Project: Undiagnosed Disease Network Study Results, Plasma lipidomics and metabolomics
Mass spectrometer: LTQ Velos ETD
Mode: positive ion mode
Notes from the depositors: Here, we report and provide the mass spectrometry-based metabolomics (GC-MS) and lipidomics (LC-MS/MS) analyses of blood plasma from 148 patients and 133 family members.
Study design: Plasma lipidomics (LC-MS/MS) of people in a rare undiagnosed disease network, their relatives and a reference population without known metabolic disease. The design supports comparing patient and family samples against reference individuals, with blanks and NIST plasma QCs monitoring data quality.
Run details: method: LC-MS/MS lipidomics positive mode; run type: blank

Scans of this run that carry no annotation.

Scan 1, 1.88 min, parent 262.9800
    95.1329|3
    105.0263|33
    123.0786|8
    129.0023|7
    132.0741|100
    135.1781|2
    141.0556|2
    143.1006|3
    146.1435|4
    165.0206|4
    181.0025|3
    189.2391|2
    203.0427|7
    204.1069|3
    204.9947|4
    207.1352|7
    217.1194|5
    220.2483|5
    221.1477|7
    227.0732|3
    235.2296|3
    244.2317|6
    245.2196|33
    246.1629|4

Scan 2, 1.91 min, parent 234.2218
    128.9535|26
    164.1440|1
    234.2216|100

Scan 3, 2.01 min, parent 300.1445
    102.0595|6
    128.9163|4
    140.1747|3
    142.0832|6
    168.0883|7
    172.2212|11
    192.2343|3
    212.1822|3
    213.0290|2
    217.9531|7
    218.9967|5
    224.2856|4
    225.1721|6
    240.0681|11
    241.1693|26
    244.1517|13
    246.9737|5
    253.0951|15
    255.2042|6
    256.1610|11
    258.9431|4
    264.7403|9
    274.9014|3
    282.2886|59
    283.1884|100

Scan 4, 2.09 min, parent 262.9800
    105.0487|32
    121.0979|4
    132.0628|100
    165.1765|11
    178.0950|2
    180.9706|5
    192.0499|6
    203.0757|4
    205.0718|6
    217.1520|6
    219.8786|2
    227.1325|4
    235.0596|3
    245.1388|50

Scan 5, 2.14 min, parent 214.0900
    145.1570|10
    169.9691|7
    182.1904|10
    186.1729|8
    196.2518|100
    197.1015|15

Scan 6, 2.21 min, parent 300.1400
    124.0768|3
    158.0490|11
    168.1624|17
    169.9101|7
    171.1102|5
    173.1090|3
    179.1194|15
    180.9851|8
    195.2029|2
    197.1950|10
    200.1183|15
    200.8981|11
    216.8222|8
    221.1713|2
    237.2020|3
    238.2292|19
    239.2024|8
    241.1960|9
    242.1287|6
    256.0847|5
    257.0930|8
    258.2011|15
    258.9372|30
    265.2284|6
    272.0962|3
    282.2960|89
    283.2115|100

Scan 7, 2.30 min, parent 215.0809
    95.0845|17
    100.1118|100
    121.8806|15
    155.0018|82
    162.9221|15
    172.1297|16
    173.0125|25

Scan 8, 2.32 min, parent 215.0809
    59.0560|100
    100.0805|24
    114.0636|5
    119.0349|16
    151.0808|11
    155.0108|70
    156.0971|5
    158.9954|12
    169.1467|11
    172.1461|20
    173.0785|12
    195.8197|11
    197.2088|17
    197.9090|4

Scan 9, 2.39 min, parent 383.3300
    117.0612|6
    121.0362|3
    149.1076|5
    157.1276|9
    159.0955|4
    161.1345|3
    163.1456|11
    165.0936|4
    169.0189|4
    171.0641|7
    173.1194|3
    183.1557|3
    195.0544|4
    197.0960|5
    211.2403|4
    213.1843|3
    225.1856|3
    239.1527|5
    245.2058|5
    247.3076|11
    253.1631|10
    263.0064|4
    267.0291|6
    271.1416|10
    280.9710|3
    284.8449|48
    296.2850|4
    309.2462|3
    323.2510|6
    325.0906|5
    339.2367|3
    341.0847|3
    347.0482|5
    355.3564|7
    365.2249|100
    366.2503|12

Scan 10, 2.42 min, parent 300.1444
    94.9619|3
    133.0866|5
    139.8889|3
    153.0902|2
    186.1657|6
    187.0519|3
    197.1546|7
    198.0583|5
    199.1719|12
    203.2509|3
    213.1972|2
    218.2039|2
    223.1153|6
    226.2403|7
    227.1691|5
    240.1441|17
    247.2992|3
    254.8456|10
    255.8254|9
    258.1680|4
    263.9251|5
    265.2618|3
    268.3007|3
    272.2525|4
    282.3017|67
    283.2824|100
    284.1762|7

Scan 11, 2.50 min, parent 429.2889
    90.1026|5
    93.9835|5
    98.9838|9
    101.1001|6
    104.9297|6
    128.9535|100
    138.9289|5
    149.0451|7
    164.9203|8
    165.0900|7
    210.7554|5
    219.8571|6
    234.9174|24
    238.8894|11
    263.9275|4
    264.8682|15
    292.8402|5
    338.7100|5
    341.0195|15
    342.0209|6
    346.8702|17
    359.0259|18
    371.1600|22
    382.9056|6

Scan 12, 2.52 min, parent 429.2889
    165.1207|7
    173.1830|4
    205.0807|5
    227.1285|5
    259.0887|4
    263.0761|5
    267.1825|7
    271.1885|5
    288.9550|7
    289.6948|7
    292.9995|5
    297.1271|4
    299.1194|4
    312.1869|5
    316.8749|7
    319.0337|22
    341.0204|42
    342.0188|17
    343.8022|14
    344.8214|37
    346.8777|100
    347.8803|17
    358.9199|10
    368.1680|5
    369.1352|30
    369.9595|17
    371.0892|48
    373.2092|11
    377.1555|4
    384.4359|8
    385.1119|35
    386.4525|6
    411.0758|47
    412.2686|9
    420.4752|9
    421.4368|5

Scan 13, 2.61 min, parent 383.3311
    95.0462|3
    109.1442|3
    111.1097|3
    149.1172|4
    157.1076|16
    163.1571|14
    171.1262|3
    172.9983|3
    175.1505|7
    189.1755|4
    191.2246|3
    207.1621|3
    211.0553|4
    213.2116|6
    218.2279|2
    243.3015|4
    247.2599|6
    254.3205|3
    259.2930|4
    271.2951|5
    277.1806|2
    281.1844|4
    285.3456|8
    286.9707|4
    295.2534|6
    299.3022|5
    301.1119|32
    303.1963|4
    309.2916|3
    325.2949|2
    327.3622|2
    347.3759|3
    351.2482|3
    355.4264|8
    365.3390|100
    383.3331|85

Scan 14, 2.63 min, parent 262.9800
    101.0770|2
    105.0256|55
    109.0800|4
    121.0711|10
    123.0594|6
    132.0835|100
    135.1501|3
    140.9944|4
    175.0319|4
    179.1935|3
    180.9852|16
    191.1800|7
    199.1763|4
    206.1945|2
    207.1286|8
    208.9983|5
    217.1222|2
    221.0933|16
    227.1788|2
    231.2455|3
    244.1498|10
    245.1857|81

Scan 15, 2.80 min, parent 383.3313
    95.1098|10
    123.1099|4
    145.1769|4
    157.0701|14
    163.2005|12
    164.1492|3
    175.1115|8
    183.1201|3
    185.1619|10
    187.0996|3
    189.1231|3
    191.1480|7
    197.1139|4
    199.1148|3
    203.8288|4
    211.0185|6
    213.1842|4
    215.2050|4
    225.2838|3
    227.1359|3
    239.2035|3
    247.2598|10
    253.3080|11
    255.3011|3
    257.2892|3
    269.2796|3
    271.1480|8
    275.3255|5
    281.2313|10
    300.9659|24
    303.2819|10
    309.2956|4
    325.2785|6
    355.3673|8
    365.2697|100
    366.2356|7

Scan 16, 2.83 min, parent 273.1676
    162.1906|5
    183.0536|4
    217.0567|5
    230.2565|11
    231.2296|12
    237.1185|3
    245.1849|5
    255.2761|100
    256.2450|34

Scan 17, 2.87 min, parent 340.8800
    128.9536|100
    234.9179|33
    340.8820|14

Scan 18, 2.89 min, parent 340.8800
    85.0603|7
    121.0984|10
    122.9952|4
    136.0205|4
    147.1801|5
    164.9363|8
    175.0377|5
    182.1890|4
    193.2357|7
    197.1937|5
    203.1104|10
    215.0677|14
    224.9805|21
    229.1150|11
    232.9399|4
    238.1046|7
    241.0832|4
    245.1416|17
    249.1610|17
    255.0470|14
    258.8886|44
    265.2209|9
    267.2366|24
    269.1870|4
    280.1210|5
    280.9137|38
    281.9416|8
    283.0944|6
    292.3393|7
    297.3311|6
    299.2371|26
    301.1359|8
    312.2618|7
    316.9471|28
    322.1324|45
    323.1559|100

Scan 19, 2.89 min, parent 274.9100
    128.9536|100
    234.9179|18
    274.9102|3

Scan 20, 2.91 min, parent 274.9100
    87.0414|21
    109.1278|25
    129.0212|14
    138.0772|10
    148.8624|14
    177.1728|32
    183.1519|11
    188.0334|8
    193.0180|16
    195.9990|25
    201.1299|18
    203.1035|5
    205.0876|15
    229.1809|14
    231.1176|73
    233.1463|37
    239.1864|10
    240.2651|21
    247.2890|24
    255.1281|6
    256.2568|16
    257.0891|100
    258.1876|64

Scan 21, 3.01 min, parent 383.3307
    95.1006|3
    107.1375|5
    119.0751|3
    141.9634|4
    145.0509|3
    147.1836|4
    163.1435|5
    175.1833|8
    177.2097|2
    183.1062|4
    187.1253|3
    211.1892|5
    213.1992|2
    219.2741|9
    224.0344|3
    237.2651|3
    239.2368|11
    257.2562|6
    271.2093|11
    285.2417|8
    293.0974|5
    298.1983|3
    301.1251|11
    309.2859|3
    322.3677|3
    323.1833|18
    324.0392|3
    325.2648|3
    326.1020|4
    347.4295|5
    348.3816|3
    351.1325|3
    355.4328|6
    365.3164|100
    366.4437|19
    372.1031|2

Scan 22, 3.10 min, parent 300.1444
    88.0363|5
    103.0173|8
    114.1471|12
    160.1767|8
    167.0962|3
    168.0522|7
    169.0771|14
    172.1186|13
    185.0614|10
    195.2114|6
    197.1300|6
    199.0574|9
    200.2132|8
    203.1241|9
    211.2439|6
    223.1191|11
    229.2174|13
    235.1046|5
    237.9625|5
    240.0977|16
    240.9347|39
    242.2152|38
    245.1934|8
    245.9023|10
    252.0053|6
    256.0286|13
    257.0215|13
    258.1970|4
    259.2191|14
    265.1518|3
    272.2715|6
    274.9759|14
    282.2881|100
    283.2580|92
    291.1719|18

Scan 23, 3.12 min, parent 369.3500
    95.0701|11
    121.0847|10
    123.1212|17
    135.0275|47
    147.0819|54
    149.1303|25
    161.0072|58
    163.1014|15
    175.1315|40
    177.1985|15
    179.1956|19
    189.0714|52
    201.2397|11
    203.1221|60
    205.1620|18
    215.1428|43
    217.2028|29
    219.1636|41
    229.1745|30
    233.1524|73
    243.2078|100
    245.1446|18
    247.2254|29
    257.1760|83
    259.2617|46
    261.2541|12
    271.0888|12
    273.2600|48
    285.1803|22
    287.0410|73
    299.2616|13
    308.9904|17
    310.8597|12
    313.3010|21
    351.1861|35
    352.1150|11

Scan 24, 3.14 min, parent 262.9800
    105.0100|34
    121.0654|6
    123.1072|3
    128.8875|10
    132.0721|100
    135.1600|5
    137.1112|3
    163.1405|3
    165.0875|4
    165.8452|3
    180.9845|7
    193.2198|4
    203.1062|8
    205.2125|2
    213.1747|3
    214.1746|3
    219.2454|4
    220.9632|4
    221.9536|5
    231.1359|6
    235.2708|3
    245.1293|39
    246.0361|4
    246.8076|4

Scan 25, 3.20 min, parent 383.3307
    107.0848|5
    132.9849|4
    137.0589|4
    144.9890|4
    157.0301|16
    161.1984|11
    171.1223|3
    173.2006|4
    175.1302|7
    183.1708|4
    187.0744|3
    189.0879|4
    201.1317|6
    213.2021|7
    225.1992|4
    229.1844|3
    239.1864|5
    241.2649|5
    245.3067|3
    247.2170|15
    253.1314|5
    255.2181|5
    257.1476|4
    281.0457|4
    298.9896|5
    300.9101|11
    303.3688|5
    323.0081|9
    337.2128|5
    338.7713|7
    341.3180|3
    347.2817|4
    355.2750|12
    356.9214|3
    365.3255|100
    366.2761|13

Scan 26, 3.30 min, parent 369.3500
    95.1273|10
    107.1205|6
    119.1153|6
    121.1083|6
    123.0784|10
    135.1283|56
    147.0897|44
    149.1007|26
    161.0992|68
    163.2003|16
    165.1027|11
    175.1374|39
    177.1762|9
    189.1977|35
    191.2134|6
    201.1718|17
    207.1784|6
    217.2440|24
    219.2668|15
    229.2506|31
    231.1935|9
    243.2271|90
    247.2797|24
    257.2109|47
    259.1342|40
    285.2452|35
    287.1632|100
    299.3162|8
    309.0536|13
    310.1991|6
    311.1208|14
    313.3095|14
    325.2061|11
    327.1011|10
    351.2220|22
    352.2837|11

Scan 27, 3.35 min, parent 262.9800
    99.0951|3
    104.9938|40
    113.9461|5
    123.1430|7
    128.9903|5
    132.1597|100
    133.1532|3
    134.0468|4
    141.0554|5
    146.1822|7
    147.0475|4
    150.9853|11
    163.1419|5
    165.0513|14
    169.2204|5
    179.0557|9
    180.9885|22
    190.9455|7
    199.1735|4
    204.2015|3
    205.0641|7
    216.0701|6
    217.1354|10
    219.0343|6
    220.0672|3
    221.9599|7
    236.1148|4
    241.1248|4
    244.2545|20
    245.2833|93
    246.0886|4

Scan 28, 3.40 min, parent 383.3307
    95.0586|3
    107.0855|4
    133.0525|3
    145.1148|3
    157.1179|11
    175.1093|8
    189.0812|3
    199.2023|3
    215.2155|4
    219.2013|3
    225.2439|6
    229.1875|4
    239.2766|10
    245.2956|2
    255.2227|2
    257.8642|3
    267.3204|5
    271.2709|7
    273.3143|3
    285.3210|3
    296.3349|2
    297.1721|3
    297.9124|5
    299.0754|11
    301.0616|8
    317.2190|4
    321.9966|3
    322.9862|10
    324.2276|5
    325.3596|8
    326.0428|3
    339.0183|7
    341.3835|4
    355.3715|6
    365.2490|100
    366.2541|11

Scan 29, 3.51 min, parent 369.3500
    109.1357|13
    121.1264|14
    133.0592|11
    135.0700|63
    147.1520|37
    149.1646|32
    161.1105|65
    163.1690|35
    165.1084|18
    175.1371|52
    179.0703|25
    189.1156|50
    191.2021|14
    201.2421|16
    203.2386|58
    205.1921|20
    215.2322|40
    217.2502|20
    229.1552|21
    231.2333|10
    233.2779|73
    243.2357|100
    245.2604|31
    247.2889|29
    257.2276|67
    259.2792|60
    271.3010|12
    273.1894|51
    285.2095|23
    287.1956|100
    299.2952|11
    309.0888|16
    310.8711|27
    313.3231|27
    327.1930|29
    351.2671|38

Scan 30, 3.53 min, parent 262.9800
    93.0992|6
    104.9418|44
    123.1101|9
    128.9470|5
    131.0880|6
    132.1767|100
    133.0146|5
    146.1766|6
    146.8241|3
    158.8699|2
    161.1640|3
    163.1603|14
    164.9057|7
    180.9149|22
    189.1980|8
    195.1823|7
    204.0344|4
    205.1296|3
    219.0241|6
    221.2256|8
    221.9583|9
    227.2141|3
    235.1367|2
    244.1722|6
    245.2133|62
    245.9842|5

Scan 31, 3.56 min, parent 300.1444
    59.0462|14
    102.0430|3
    121.0328|6
    141.1445|7
    158.0801|3
    184.2095|14
    185.1464|4
    205.0078|9
    210.1284|3
    212.1489|13
    213.1158|14
    215.0350|25
    219.0952|12
    221.1367|9
    222.1169|10
    224.8542|7
    228.9949|7
    237.0376|10
    239.1891|5
    239.8716|4
    241.0182|23
    241.9890|10
    244.0608|12
    246.2403|11
    255.9247|15
    257.1340|7
    258.3090|10
    259.0208|7
    264.3206|14
    265.2055|7
    268.0851|6
    279.6967|19
    282.1755|82
    283.2199|100
    300.1479|18

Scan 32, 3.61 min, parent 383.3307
    105.1299|4
    107.0777|4
    135.1376|5
    145.1387|3
    147.0392|3
    151.1340|3
    157.1149|21
    175.2217|3
    183.1144|4
    213.1923|5
    215.2310|4
    217.2746|5
    223.1864|3
    225.1902|9
    239.1350|10
    241.1399|9
    243.1202|3
    255.3151|3
    259.2814|3
    269.1573|4
    281.2416|9
    285.3570|7
    301.1445|20
    302.3217|3
    323.0735|22
    324.3228|4
    325.0464|7
    327.3016|6
    329.2692|3
    339.1904|3
    339.9948|5
    341.1004|8
    355.3200|5
    356.9528|6
    365.3532|100
    366.4157|18

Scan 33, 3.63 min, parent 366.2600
    110.0516|5
    139.1642|8
    185.1238|6
    198.0514|6
    209.0340|5
    212.2041|8
    232.0012|8
    235.0763|8
    249.3078|8
    260.8656|5
    265.2888|11
    266.0705|5
    268.3337|5
    279.1606|59
    280.8814|28
    281.9635|14
    284.0974|5
    284.8397|13
    295.0556|6
    300.2832|6
    303.3342|7
    306.0216|30
    306.9594|25
    308.3357|27
    309.1874|5
    310.2575|6
    321.0609|6
    322.9836|5
    323.8478|5
    330.0977|14
    331.2693|55
    334.2995|6
    335.1185|6
    338.2146|6
    348.2144|48
    349.3918|100

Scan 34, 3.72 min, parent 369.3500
    95.1102|13
    109.1131|9
    133.1086|9
    135.0634|51
    137.0269|11
    147.0833|34
    149.0756|34
    161.1012|40
    163.1332|21
    175.1841|25
    179.2158|15
    193.1683|9
    201.1031|12
    203.1126|50
    205.1798|14
    215.2443|19
    217.2482|22
    219.2043|40
    229.2313|23
    231.2234|15
    233.2728|65
    243.2071|100
    245.3107|12
    247.2786|22
    257.1558|55
    259.1771|42
    261.2240|11
    271.3329|9
    273.3022|26
    285.0897|10
    287.1247|74
    299.2709|16
    313.2941|23
    327.1721|9
    351.2532|29
    352.2223|9

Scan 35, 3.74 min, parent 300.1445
    88.1149|6
    140.9608|4
    142.0058|4
    156.1434|14
    168.9354|5
    171.9865|8
    184.1860|8
    197.0245|11
    199.0545|9
    200.1626|10
    203.1042|9
    213.1739|7
    214.9349|15
    222.0616|2
    226.1593|2
    230.1911|10
    237.2074|5
    238.1551|2
    239.1931|7
    240.8045|25
    254.2924|6
    256.0984|16
    258.8061|4
    261.9292|4
    264.2637|16
    268.1592|10
    273.1862|11
    277.0758|3
    282.1405|100
    283.1017|98

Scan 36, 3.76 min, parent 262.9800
    104.9760|49
    108.9758|3
    132.0739|100
    137.0831|2
    149.1846|3
    157.0995|2
    161.1391|3
    163.1512|2
    164.9673|7
    167.1294|5
    181.0630|12
    190.1853|2
    202.9267|6
    204.9603|4
    221.1108|11
    225.2661|3
    235.1557|3
    245.1611|47
    245.9813|3
    255.0944|3

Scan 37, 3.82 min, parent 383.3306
    107.1242|5
    109.1238|9
    123.0208|4
    149.1881|5
    157.1065|15
    159.1044|4
    161.1216|6
    165.1355|6
    171.1353|4
    177.2122|4
    201.1127|5
    213.1879|5
    219.2644|6
    225.2098|9
    231.2555|5
    239.1910|12
    247.2394|18
    257.2679|4
    271.2397|6
    279.2833|4
    285.0753|6
    287.2461|9
    295.2717|6
    299.1651|5
    300.9067|9
    309.2279|7
    320.9764|4
    323.0721|15
    325.2340|5
    337.3984|5
    338.8716|3
    347.2735|4
    347.8860|4
    355.3536|8
    365.3238|100
    366.2711|10

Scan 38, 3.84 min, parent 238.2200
    109.0753|11
    134.9179|19
    138.1580|13
    139.0316|5
    151.1919|8
    168.0740|16
    177.9998|59
    178.9093|7
    181.2120|14
    182.1613|20
    195.2492|6
    195.9500|30
    197.0080|75
    202.1428|27
    203.2383|11
    220.1647|100
    221.2206|32
    223.1927|14
    224.2256|6

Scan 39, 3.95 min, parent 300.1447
    128.9938|2
    142.1594|6
    144.9862|7
    164.1027|12
    170.1412|4
    180.0573|6
    182.0594|9
    200.1491|10
    212.2448|8
    213.2313|6
    214.9447|11
    224.1137|6
    237.9985|4
    240.0961|22
    240.9281|28
    242.0993|6
    246.9146|4
    256.2449|8
    257.1636|6
    258.3001|10
    259.0326|6
    263.9042|3
    264.9822|26
    268.2242|4
    282.2328|100
    283.1973|31
    284.1025|8

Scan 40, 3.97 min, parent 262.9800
    105.0562|26
    121.1136|2
    132.0758|100
    132.8632|5
    149.1094|4
    152.9569|2
    161.1805|5
    165.0044|10
    166.9678|3
    179.0054|5
    180.9834|8
    204.2578|4
    205.0984|3
    217.1420|3
    219.1010|5
    221.0442|5
    245.1940|43
    245.8512|7
    253.8736|8
